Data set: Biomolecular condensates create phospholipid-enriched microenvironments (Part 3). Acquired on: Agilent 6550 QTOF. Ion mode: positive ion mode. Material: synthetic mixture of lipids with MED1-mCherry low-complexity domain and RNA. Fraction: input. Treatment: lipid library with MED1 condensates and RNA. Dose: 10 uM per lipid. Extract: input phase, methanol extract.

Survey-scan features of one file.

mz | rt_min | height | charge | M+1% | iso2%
365.263 | 17.91 | 3.0e3 | - | - | -
300.988 | 17.91 | 2.3e3 | - | - | -
478.047 | 17.91 | 1.8e3 | - | - | -
241.004 | 17.93 | 3.0e4 | - | - | -
433.005 | 17.93 | 2.5e4 | - | - | -
259.017 | 17.93 | 7.0e3 | - | - | -
249.145 | 17.93 | 5.8e3 | - | - | -
531.003 | 17.93 | 4.5e3 | - | - | -
254.983 | 17.93 | 4.4e3 | - | - | -
323.256 | 17.93 | 3.7e3 | - | - | -
398.164 | 17.93 | 3.2e3 | - | - | -
404.011 | 17.93 | 3.1e3 | - | - | -
289.174 | 17.93 | 2.9e3 | - | - | -
207.174 | 17.93 | 2.6e3 | - | - | -
421.334 | 17.93 | 2.2e3 | - | - | -
327.212 | 17.95 | 6.0e3 | - | - | -
199.170 | 17.95 | 4.8e3 | - | - | -
375.215 | 17.95 | 3.9e3 | - | - | -
296.210 | 17.95 | 3.8e3 | - | - | -
371.288 | 17.95 | 3.8e3 | - | - | -
493.040 | 17.95 | 3.6e3 | - | - | -
308.991 | 17.95 | 3.3e3 | - | - | -
361.161 | 17.95 | 3.2e3 | - | - | -
515.008 | 17.96 | 8.8e3 | - | - | -
240.918 | 17.96 | 8.6e3 | - | - | -
437.153 | 17.96 | 7.9e3 | 1 | 24 | -
222.962 | 17.96 | 4.5e3 | - | - | -
598.955 | 17.96 | 3.9e3 | - | - | -
326.939 | 17.96 | 2.9e3 | - | - | -
275.252 | 17.96 | 2.0e3 | - | - | -
128.953 | 17.98 | 1.1e4 | - | - | -
463.029 | 17.98 | 7.9e3 | - | - | -
382.169 | 17.98 | 4.4e3 | - | - | -
243.937 | 17.98 | 3.4e3 | - | - | -
641.051 | 17.98 | 3.1e3 | - | - | -
597.010 | 17.98 | 3.0e3 | - | - | -
286.211 | 17.98 | 2.6e3 | - | - | -
430.189 | 17.98 | 2.3e3 | - | - | -
658.921 | 17.98 | 2.1e3 | - | - | -
250.186 | 17.98 | 2.1e3 | - | - | -
403.008 | 18.00 | 2.5e4 | - | - | -
739.062 | 18.00 | 1.1e4 | - | - | -
88.978 | 18.00 | 5.7e3 | - | - | -
471.057 | 18.00 | 4.1e3 | - | - | -
434.008 | 18.00 | 3.7e3 | - | - | -
346.171 | 18.00 | 3.1e3 | - | - | -
275.236 | 18.00 | 2.6e3 | - | - | -
294.952 | 18.00 | 2.0e3 | - | - | -
226.988 | 18.01 | 2.7e4 | - | - | -
352.005 | 18.01 | 6.7e3 | - | - | -
271.003 | 18.01 | 6.4e3 | - | - | -
559.048 | 18.01 | 5.1e3 | - | - | -
292.960 | 18.01 | 4.4e3 | - | - | -
567.014 | 18.01 | 4.1e3 | - | - | -
366.096 | 18.01 | 3.0e3 | - | - | -
148.983 | 18.01 | 2.7e3 | - | - | -
215.164 | 18.01 | 2.3e3 | - | - | -
245.078 | 18.01 | 2.3e3 | - | - | -
232.064 | 18.01 | 2.1e3 | - | - | -
281.173 | 18.03 | 8.4e3 | - | - | -
313.064 | 18.03 | 8.3e3 | - | - | -
228.985 | 18.03 | 3.7e3 | - | - | -
319.225 | 18.03 | 3.5e3 | - | - | -
319.261 | 18.03 | 3.2e3 | - | - | -
468.971 | 18.03 | 3.1e3 | - | - | -
349.233 | 18.03 | 2.8e3 | - | - | -
613.006 | 18.03 | 2.1e3 | - | - | -
292.275 | 18.03 | 1.9e3 | - | - | -
442.909 | 18.03 | 1.9e3 | - | - | -
297.240 | 18.05 | 1.1e4 | - | - | -
184.968 | 18.05 | 8.1e3 | - | - | -
404.923 | 18.05 | 5.2e3 | - | - | -
469.078 | 18.05 | 3.6e3 | - | - | -
217.082 | 18.05 | 3.6e3 | - | - | -
290.145 | 18.05 | 3.4e3 | - | - | -
451.168 | 18.05 | 3.0e3 | - | - | -
382.942 | 18.05 | 2.6e3 | - | - | -
361.021 | 18.05 | 2.2e3 | - | - | -
313.236 | 18.06 | 1.4e4 | - | - | -
81.031 | 18.06 | 1.4e4 | - | - | -
62.981 | 18.06 | 9.2e3 | - | - | -
304.965 | 18.06 | 6.0e3 | - | - | -
386.969 | 18.06 | 2.8e3 | - | - | -
486.926 | 18.06 | 2.4e3 | - | - | -
314.954 | 18.06 | 2.2e3 | - | - | -
451.317 | 18.06 | 2.0e3 | - | - | -
300.988 | 18.06 | 2.0e3 | - | - | -
284.994 | 18.08 | 1.9e4 | - | - | -
76.997 | 18.08 | 1.8e4 | - | - | -
159.001 | 18.08 | 1.5e4 | - | - | -
477.045 | 18.08 | 1.0e4 | - | - | -
761.044 | 18.08 | 8.5e3 | - | - | -
479.024 | 18.08 | 7.8e3 | - | - | -
281.137 | 18.08 | 5.7e3 | - | - | -
354.240 | 18.08 | 2.4e3 | - | - | -
373.269 | 18.08 | 2.1e3 | - | - | -
183.970 | 18.08 | 1.9e3 | - | - | -
338.065 | 18.09 | 2.6e4 | - | - | -
381.165 | 18.09 | 2.1e4 | - | - | -
231.061 | 18.09 | 1.8e4 | - | - | -
154.975 | 18.09 | 7.3e3 | - | - | -
455.062 | 18.09 | 5.5e3 | - | - | -
321.205 | 18.09 | 3.4e3 | - | - | -
345.201 | 18.09 | 3.1e3 | - | - | -
341.309 | 18.09 | 2.3e3 | - | - | -
193.122 | 18.09 | 2.2e3 | - | - | -
395.042 | 18.11 | 2.0e4 | - | - | -
300.885 | 18.11 | 6.3e3 | 3 | 82 | -
257.114 | 18.11 | 3.3e3 | - | - | -
182.079 | 18.11 | 2.3e3 | - | - | -
370.170 | 18.11 | 2.2e3 | - | - | -
355.150 | 18.13 | 2.3e4 | 1 | 20 | -
300.166 | 18.13 | 1.9e4 | - | - | -
717.080 | 18.13 | 1.3e4 | - | - | -
244.934 | 18.13 | 1.2e4 | - | - | -
289.141 | 18.13 | 1.1e4 | - | - | -
382.029 | 18.13 | 8.6e3 | - | - | -
463.168 | 18.13 | 4.5e3 | - | - | -
219.936 | 18.13 | 3.5e3 | - | - | -
382.887 | 18.13 | 3.5e3 | - | - | -
207.136 | 18.13 | 2.4e3 | - | - | -
464.890 | 18.13 | 2.4e3 | - | - | -
140.959 | 18.14 | 1.8e4 | - | - | -
111.090 | 18.14 | 2.9e3 | - | - | -
106.996 | 18.14 | 2.8e3 | - | - | -
285.130 | 18.14 | 2.0e3 | - | - | -
178.016 | 18.14 | 1.6e3 | - | - | -
425.289 | 18.16 | 1.9e4 | 1 | 29 | -
263.199 | 18.16 | 6.3e3 | - | - | -
341.020 | 18.16 | 5.0e3 | - | - | -
300.939 | 18.16 | 4.5e3 | - | - | -
421.332 | 18.16 | 2.0e3 | - | - | -
373.060 | 18.18 | 4.4e4 | - | - | -
285.206 | 18.18 | 1.4e4 | - | - | -
365.135 | 18.18 | 5.8e3 | - | - | -
576.973 | 18.18 | 4.7e3 | - | - | -
718.082 | 18.18 | 4.0e3 | - | - | -
365.193 | 18.18 | 3.9e3 | - | - | -
361.047 | 18.18 | 3.6e3 | - | - | -
353.173 | 18.18 | 2.6e3 | - | - | -
360.906 | 18.18 | 2.5e3 | - | - | -
302.147 | 18.20 | 8.5e3 | - | - | -
167.079 | 18.20 | 5.9e3 | - | - | -
256.999 | 18.20 | 3.9e3 | - | - | -
775.060 | 18.20 | 3.2e3 | - | - | -
321.165 | 18.20 | 2.8e3 | - | - | -
208.170 | 18.20 | 2.6e3 | - | - | -
297.131 | 18.20 | 2.0e3 | - | - | -
387.075 | 18.21 | 8.1e3 | - | - | -
303.156 | 18.21 | 4.3e3 | - | - | -
65.018 | 18.21 | 3.5e3 | - | - | -
198.985 | 18.21 | 3.4e3 | - | - | -
109.101 | 18.21 | 2.5e3 | - | - | -
331.260 | 18.21 | 2.4e3 | - | - | -
231.135 | 18.21 | 2.3e3 | - | - | -
232.064 | 18.21 | 2.2e3 | - | - | -
397.160 | 18.23 | 1.2e4 | - | - | -
343.224 | 18.23 | 7.7e3 | 1 | 33 | -
709.114 | 18.23 | 5.1e3 | - | - | -
339.225 | 18.23 | 4.4e3 | - | - | -
245.079 | 18.23 | 2.8e3 | - | - | -
636.941 | 18.23 | 2.6e3 | - | - | -
430.190 | 18.23 | 2.3e3 | - | - | -
784.029 | 18.23 | 2.3e3 | - | - | -
313.272 | 18.24 | 3.7e3 | - | - | -
199.134 | 18.24 | 2.8e3 | - | - | -
385.133 | 18.24 | 2.6e3 | - | - | -
319.152 | 18.24 | 2.4e3 | - | - | -
377.303 | 18.24 | 2.3e3 | - | - | -
250.186 | 18.24 | 2.2e3 | - | - | -
275.236 | 18.24 | 2.1e3 | - | - | -
451.231 | 18.24 | 2.0e3 | - | - | -
270.174 | 18.24 | 1.9e3 | - | - | -
129.064 | 18.24 | 1.9e3 | - | - | -
265.142 | 18.26 | 4.8e3 | - | - | -
367.259 | 18.26 | 3.2e3 | - | - | -
289.214 | 18.26 | 3.2e3 | - | - | -
435.033 | 18.26 | 2.4e3 | - | - | -
343.186 | 18.26 | 2.0e3 | - | - | -
301.142 | 18.28 | 3.9e4 | - | - | -
177.014 | 18.28 | 2.6e4 | - | - | -
369.167 | 18.28 | 9.3e3 | - | - | -
305.172 | 18.28 | 8.6e3 | - | - | -
731.096 | 18.28 | 4.6e3 | - | - | -
339.155 | 18.28 | 4.6e3 | - | - | -
762.044 | 18.28 | 2.5e3 | - | - | -
353.168 | 18.28 | 2.4e3 | - | - | -
332.185 | 18.29 | 1.3e4 | - | - | -
258.949 | 18.29 | 6.6e3 | - | - | -
365.263 | 18.29 | 3.2e3 | - | - | -
266.915 | 18.29 | 3.2e3 | - | - | -
451.317 | 18.29 | 2.5e3 | - | - | -
218.937 | 18.31 | 2.9e4 | - | - | -
233.078 | 18.31 | 9.2e3 | - | - | -
335.128 | 18.31 | 6.7e3 | - | - | -
197.117 | 18.31 | 2.4e3 | - | - | -
193.122 | 18.31 | 2.4e3 | - | - | -
237.144 | 18.33 | 8.8e3 | - | - | -
288.158 | 18.33 | 4.3e3 | - | - | -
227.128 | 18.33 | 2.9e3 | - | - | -
